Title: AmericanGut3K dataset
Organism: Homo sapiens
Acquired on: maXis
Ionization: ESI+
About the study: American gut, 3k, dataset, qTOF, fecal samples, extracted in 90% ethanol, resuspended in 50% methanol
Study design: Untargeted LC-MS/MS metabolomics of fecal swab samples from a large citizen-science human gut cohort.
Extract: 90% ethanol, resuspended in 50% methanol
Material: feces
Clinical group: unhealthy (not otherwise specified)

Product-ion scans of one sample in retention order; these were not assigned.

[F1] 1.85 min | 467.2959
229.1523/999 230.1548/149 116.0699/120 86.0973/107 136.1237/107 217.0973/97 299.1010/97 349.0803/97 349.2042/97 196.0425/94 242.1447/94 84.0652/91 195.1290/91 443.0521/88 126.0420/81 243.0095/81 271.0560/81 380.9522/81

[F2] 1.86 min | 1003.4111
221.1006/999 143.0681/782 203.0911/692 441.1935/624 279.1422/320 85.0281/204 603.2514/204 222.1088/200 383.1575/184 97.0280/162 185.0768/162 702.5334/162 204.0954/139 243.1215/133 545.2150/133 384.1505/123 676.6163/123 127.0712/120

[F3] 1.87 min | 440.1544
440.1550/999 139.0325/262 330.1047/221 238.0686/166 408.9469/163 211.0582/153 97.0291/136 229.1177/136 129.9690/129 242.0455/129 249.0866/126 321.1016/126 152.0258/119 143.0672/109 168.0646/105 189.0869/105 168.9544/102 352.1319/102

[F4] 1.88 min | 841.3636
221.1002/999 203.0884/673 441.1971/579 143.0672/565 97.0293/289 113.0578/214 204.0967/199 279.1437/199 185.0781/189 127.0386/152 222.1083/95 383.1393/95 167.0685/87 647.1046/83 81.0305/73 145.0456/73 421.1185/73 511.4234/71

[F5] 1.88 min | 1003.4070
143.0695/999 221.1011/752 203.0931/559 383.1557/353 441.1994/146 442.1917/134 279.1389/120 325.1200/110 144.0746/101 843.7352/99 173.0869/89 602.6285/89 145.0494/82 243.1300/82 288.9940/80 335.0691/80 529.0881/80 603.2465/80

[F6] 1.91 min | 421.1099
421.1120/999 130.0699/134 211.0990/122 242.1409/109 192.0707/106 414.3911/106 341.1968/95 122.9738/89 286.1806/83 168.1268/81 110.0556/78 168.0204/75 304.0740/75 333.1452/75 243.1158/72 403.1618/72 247.0546/70 328.1375/70

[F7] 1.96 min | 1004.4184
221.1020/999 143.0699/529 441.2007/430 203.0894/412 383.1524/370 185.0829/207 222.1126/174 603.2537/112 131.0672/105 863.3448/97 173.0769/95 567.2176/91 442.1991/83 604.2443/83 523.2367/77 823.3432/72 587.0109/70 443.1812/68

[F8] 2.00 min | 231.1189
231.1198/999 86.0973/116 116.0694/105 150.0626/90 186.0925/82 182.1115/67 100.0763/65 117.0740/61 127.0781/61 184.1166/61 158.0893/60 186.1650/54 193.0885/51 159.0000/49 187.1436/49 225.0575/46 151.0621/42 221.0547/42

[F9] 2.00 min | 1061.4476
203.0919/999 221.1017/704 383.1529/565 279.1467/475 143.0701/404 185.0795/300 441.2020/209 222.1057/195 97.0302/193 113.0585/163 545.2067/121 661.2947/119 662.2939/109 442.2046/94 155.0665/71 342.1566/71 509.6612/71 499.2416/69

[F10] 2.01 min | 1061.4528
203.0925/999 143.0686/894 221.1013/583 279.1396/583 441.2014/350 383.1532/318 603.2571/241 280.1470/223 204.0924/203 185.0771/176 499.2294/156 155.0684/146 661.2982/138 384.1539/111 442.1100/101 712.2653/91 701.3044/89 783.3358/89

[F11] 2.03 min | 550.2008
550.2044/999 350.1260/178 157.0203/172 491.0119/122 355.0467/117 330.1107/114 269.1047/109 277.0618/106 175.0231/103 199.0296/93 321.1046/93 217.1252/87 359.1279/87 375.0413/87 440.1610/87 314.1271/85 481.2122/85 131.0828/82

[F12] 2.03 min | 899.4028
279.1447/999 203.0881/495 143.0674/364 185.0822/274 113.0583/176 81.0303/164 144.0698/155 155.0659/134 441.1942/104 622.0469/104 491.2293/98 278.0709/95 722.6566/95 211.0536/92 378.1243/92 419.2140/92 377.1740/89 261.1368/86

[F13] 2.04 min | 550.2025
550.1988/999 185.0818/232 249.0789/171 350.1143/167 199.9776/160 175.0295/140 326.0386/140 481.1677/133 229.0567/129 321.0915/129 537.2174/129 272.0655/125 290.9873/122 494.0094/122 400.9884/118 294.0924/114 322.1381/114 228.1035/110

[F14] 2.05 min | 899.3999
279.1414/999 143.0694/706 221.1019/518 185.0746/355 280.1470/310 203.0908/286 441.1921/228 383.1573/205 631.2247/188 102.0657/160 729.2397/160 155.0703/157 518.1562/157 326.0297/150 481.1326/143 281.1500/136 622.2341/136 145.0490/133

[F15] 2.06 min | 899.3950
279.1447/999 143.0691/504 185.0800/242 280.1457/240 203.0905/218 261.1336/112 441.2117/112 383.1523/104 658.7488/102 804.8818/97 221.0958/93 445.1221/93 714.6796/89 339.0658/87 568.2271/84 211.0660/78 221.1170/74 418.1618/74

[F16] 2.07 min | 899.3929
279.1427/999 143.0699/866 185.0775/400 203.0913/307 113.0604/202 221.1003/202 97.0276/181 499.2351/150 539.2413/143 441.1915/131 87.0426/107 173.0848/102 204.0962/95 453.2397/93 301.0991/90 217.0976/88 822.6257/86 383.1576/83

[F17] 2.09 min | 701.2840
701.2874/999 423.1479/99 683.7607/65 393.1671/55 229.1377/51 301.1221/50 683.2766/47 523.0887/46 550.7113/46 699.7723/46 641.2594/45 339.0468/42 553.0435/42 666.6594/42 283.0741/40 373.8813/39 418.0642/39 127.0366/38

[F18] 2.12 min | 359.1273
359.1322/999 217.0355/113 341.1439/109 357.1653/98 196.0950/96 239.1088/90 268.0680/88 229.0394/84 278.0980/84 279.1180/76 357.1238/72 288.0365/70 81.0325/66 335.0874/66 141.0539/64 143.0713/64 164.0686/64 308.0466/64

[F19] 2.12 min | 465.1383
465.1358/999 462.2238/89 463.2240/76 463.1143/75 240.0967/68 383.2705/62 462.1743/62 463.1870/59 221.1239/50 239.0902/50 97.0260/43 243.1399/43 122.0318/42 158.1024/42 183.1073/42 298.1143/42 321.2033/42 359.1228/41

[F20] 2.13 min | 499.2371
143.0699/999 359.1263/372 185.0786/339 203.0887/292 179.0881/199 204.0831/186 113.0599/173 161.0811/173 197.0987/163 266.1230/163 476.6672/163 337.1040/159 175.0710/146 322.1220/136 306.1039/129 380.2065/129 499.2359/129 101.0605/126

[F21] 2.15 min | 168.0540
168.0535/999 148.0566/194 139.0515/151 126.0404/109 123.0910/90 84.9579/46 113.0342/43 121.0796/31 125.9864/31 100.9899/30 147.0454/28 163.0319/28 151.0905/23 132.0464/18 164.0363/18 137.0109/16 140.1125/16

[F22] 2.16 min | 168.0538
168.0540/999 139.0515/115 126.0448/93 148.0583/75 117.0418/43 135.0463/23 146.0388/22 133.0167/19 113.0359/19 100.9921/18 163.0296/18 128.0596/17 155.0433/17 150.9903/15 125.9765/14 154.0586/14 121.0741/14 145.0562/14

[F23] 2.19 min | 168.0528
168.0540/999 139.0511/215 148.0575/118 126.0426/77 113.0324/54 146.0393/41 133.0173/39 125.0287/35 145.0575/33 155.0466/30 154.0405/29 106.0697/26 135.0491/26 117.0331/25 139.9879/25 124.0972/24 143.9982/23 148.0316/22

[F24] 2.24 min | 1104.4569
221.1023/999 203.0889/687 383.1549/680 143.0685/668 441.2000/336 185.0794/324 603.2565/230 144.0751/213 279.1401/171 921.3852/124 823.3532/119 870.2962/116 440.7875/111 326.1113/109 932.9102/106 953.1415/106 167.0678/104 312.1633/99

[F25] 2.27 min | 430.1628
182.0787/999 305.1491/738 164.0704/735 287.1359/418 306.1505/250 124.0752/238 229.1558/212 183.0761/180 428.2536/171 150.0529/168 203.1006/151 190.0729/148 428.1606/131 217.1277/125 182.0550/122 134.0729/110 220.0131/107 274.1031/102

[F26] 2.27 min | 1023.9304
143.0702/999 221.1010/725 203.0884/463 279.1407/417 185.0766/274 383.1551/262 603.2486/257 545.2177/187 661.2904/174 155.0690/162 204.0908/158 85.0308/120 113.0602/120 384.1592/114 144.0748/112 145.0497/95 441.1927/95 442.2063/89

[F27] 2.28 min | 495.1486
495.1479/999 375.1998/152 376.2119/110 492.1998/64 283.0933/48 493.2371/48 493.1874/44 175.1104/37 269.0977/36 353.0942/35 113.0620/34 182.0276/31 287.1425/31 354.3112/31 435.2365/31 492.2509/31 212.0668/30 493.1190/30

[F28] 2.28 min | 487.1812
393.2093/999 487.1831/596 423.2148/301 409.1779/181 485.2859/102 394.2064/87 137.0713/83 128.1068/81 144.0621/77 426.1370/71 441.1477/71 249.1069/69 233.0761/67 247.1095/67 339.0489/67 365.1526/67 408.1901/67 277.1383/65

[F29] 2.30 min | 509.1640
509.1661/999 507.1405/173 507.2054/156 243.1297/74 221.1481/69 369.2013/66 506.2699/59 429.1688/55 202.1232/49 346.1385/47 119.0126/45 325.1194/45 368.0982/45 195.0606/44 321.9853/44 427.1382/44 99.0463/43 265.0951/43

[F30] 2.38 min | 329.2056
133.0848/999 89.0591/985 327.2000/984 177.1111/326 221.1350/93 239.1478/89 283.1737/88 134.0887/80 90.0623/69 329.2073/43 178.1136/36
